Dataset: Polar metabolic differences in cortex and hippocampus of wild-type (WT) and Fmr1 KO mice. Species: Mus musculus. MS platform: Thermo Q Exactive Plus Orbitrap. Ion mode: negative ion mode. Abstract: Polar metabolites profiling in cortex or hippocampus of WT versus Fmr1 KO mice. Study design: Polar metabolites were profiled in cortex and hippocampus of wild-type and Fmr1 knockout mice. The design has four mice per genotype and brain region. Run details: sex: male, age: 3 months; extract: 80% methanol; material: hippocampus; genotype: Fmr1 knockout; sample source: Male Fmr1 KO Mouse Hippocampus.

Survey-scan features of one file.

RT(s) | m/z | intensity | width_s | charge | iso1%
667 | 110.035 | 1.4e5 | 7 | - | -
667 | 124.050 | 1.4e5 | 6 | - | -
667 | 172.062 | 1.3e5 | 6 | - | -
667 | 220.504 | 1.1e5 | 15 | - | -
667 | 95.024 | 1.1e5 | 7 | - | -
667 | 137.035 | 9.8e4 | 6 | - | -
667 | 177.077 | 9.6e4 | 6 | - | -
667 | 144.056 | 8.9e4 | 7 | - | -
667 | 136.948 | 8.1e4 | 22 | - | -
667 | 173.046 | 7.6e4 | 7 | - | -
667 | 133.040 | 7.3e4 | 6 | - | -
667 | 71.012 | 7.0e4 | 9 | - | -
667 | 201.077 | 6.8e4 | 6 | - | -
668 | 85.028 | 8.1e5 | 11 | - | -
668 | 74.992 | 1.9e5 | 42 | - | -
668 | 882.566 | 1.6e5 | 7 | - | -
668 | 838.490 | 1.1e5 | 6 | - | -
668 | 190.999 | 7.4e4 | 7 | - | -
670 | 191.010 | 5.4e5 | 16 | - | -
670 | 931.821 | 2.4e5 | 7 | - | -
670 | 436.956 | 1.8e5 | 13 | - | -
670 | 539.984 | 1.4e5 | 13 | 1 | 14
670 | 154.998 | 1.3e5 | 22 | - | -
670 | 190.933 | 1.3e5 | 9 | - | -
670 | 290.968 | 7.0e4 | 14 | - | -
671 | 194.927 | 4.0e5 | 16 | - | -
672 | 358.055 | 1.2e5 | 17 | 1 | 12
673 | 147.029 | 4.0e5 | 24 | - | -
673 | 98.955 | 2.9e5 | 19 | - | -
673 | 294.993 | 2.5e5 | 30 | - | -
673 | 931.766 | 2.1e5 | 9 | - | -
673 | 130.997 | 1.2e5 | 26 | - | -
673 | 217.016 | 1.1e5 | 23 | - | -
673 | 249.145 | 7.6e4 | 5 | - | -
674 | 88.039 | 6.8e5 | 98 | - | -
674 | 76.969 | 6.1e5 | 10 | - | -
674 | 625.187 | 5.0e5 | 17 | 1 | 25
674 | 126.988 | 3.3e5 | 16 | - | -
674 | 986.518 | 2.2e5 | 7 | - | -
674 | 230.999 | 2.0e5 | 15 | - | -
674 | 79.956 | 1.8e5 | 22 | - | -
674 | 168.998 | 9.3e4 | 17 | - | -
674 | 293.997 | 8.7e4 | 29 | - | -
676 | 931.600 | 1.8e5 | 6 | - | -
676 | 698.531 | 9.7e4 | 4 | - | -
676 | 175.998 | 8.0e4 | 13 | - | -
676 | 932.044 | 7.6e4 | 9 | - | -
676 | 262.057 | 7.3e4 | 17 | - | -
677 | 122.035 | 6.8e5 | 7 | - | -
677 | 148.051 | 6.6e5 | 6 | - | -
677 | 91.029 | 5.9e5 | 6 | - | -
677 | 134.035 | 5.5e5 | 6 | - | -
677 | 131.035 | 5.5e5 | 10 | - | -
677 | 163.062 | 5.2e5 | 7 | - | -
677 | 121.040 | 5.2e5 | 160 | - | -
677 | 136.051 | 5.1e5 | 7 | - | -
677 | 92.024 | 4.8e5 | 6 | - | -
677 | 121.051 | 4.7e5 | 6 | - | -
677 | 157.051 | 4.7e5 | 6 | - | -
677 | 118.040 | 4.6e5 | 6 | - | -
677 | 120.055 | 4.5e5 | 6 | - | -
677 | 171.067 | 4.1e5 | 7 | - | -
677 | 130.040 | 4.1e5 | 10 | - | -
677 | 175.062 | 4.0e5 | 6 | - | -
677 | 124.050 | 3.8e5 | 6 | - | -
677 | 147.067 | 3.6e5 | 6 | - | -
677 | 105.045 | 3.5e5 | 7 | - | -
677 | 82.028 | 3.2e5 | 9 | - | -
677 | 150.066 | 3.2e5 | 6 | - | -
677 | 90.008 | 3.1e5 | 7 | - | -
677 | 108.019 | 3.1e5 | 6 | - | -
677 | 123.055 | 2.9e5 | 6 | - | -
677 | 186.078 | 2.8e5 | 6 | - | -
677 | 81.044 | 2.8e5 | 6 | - | -
677 | 110.035 | 2.4e5 | 7 | - | -
677 | 187.062 | 2.4e5 | 4 | - | -
677 | 149.046 | 2.4e5 | 6 | - | -
677 | 82.040 | 2.3e5 | 7 | - | -
677 | 161.045 | 2.1e5 | 11 | - | -
677 | 202.072 | 2.0e5 | 11 | - | -
677 | 146.071 | 2.0e5 | 4 | - | -
677 | 173.046 | 1.9e5 | 4 | - | -
677 | 135.030 | 1.8e5 | 6 | - | -
677 | 190.073 | 1.4e5 | 4 | - | -
677 | 134.071 | 1.4e5 | 4 | - | -
677 | 86.023 | 1.1e5 | 6 | - | -
677 | 225.089 | 1.0e5 | 4 | - | -
677 | 228.089 | 9.7e4 | 6 | - | -
677 | 213.078 | 9.3e4 | 9 | - | -
677 | 118.941 | 8.3e4 | 7 | - | -
677 | 246.977 | 7.0e4 | 9 | - | -
677 | 242.104 | 6.8e4 | 6 | - | -
678 | 191.012 | 4.6e5 | 10 | - | -
678 | 882.726 | 2.4e5 | 7 | - | -
678 | 931.654 | 2.0e5 | 10 | - | -
678 | 187.144 | 1.5e5 | 17 | - | -
678 | 128.071 | 1.4e5 | 17 | - | -
678 | 190.935 | 1.1e5 | 6 | - | -
678 | 249.145 | 7.1e4 | 8 | - | -
678 | 141.091 | 6.9e4 | 22 | - | -
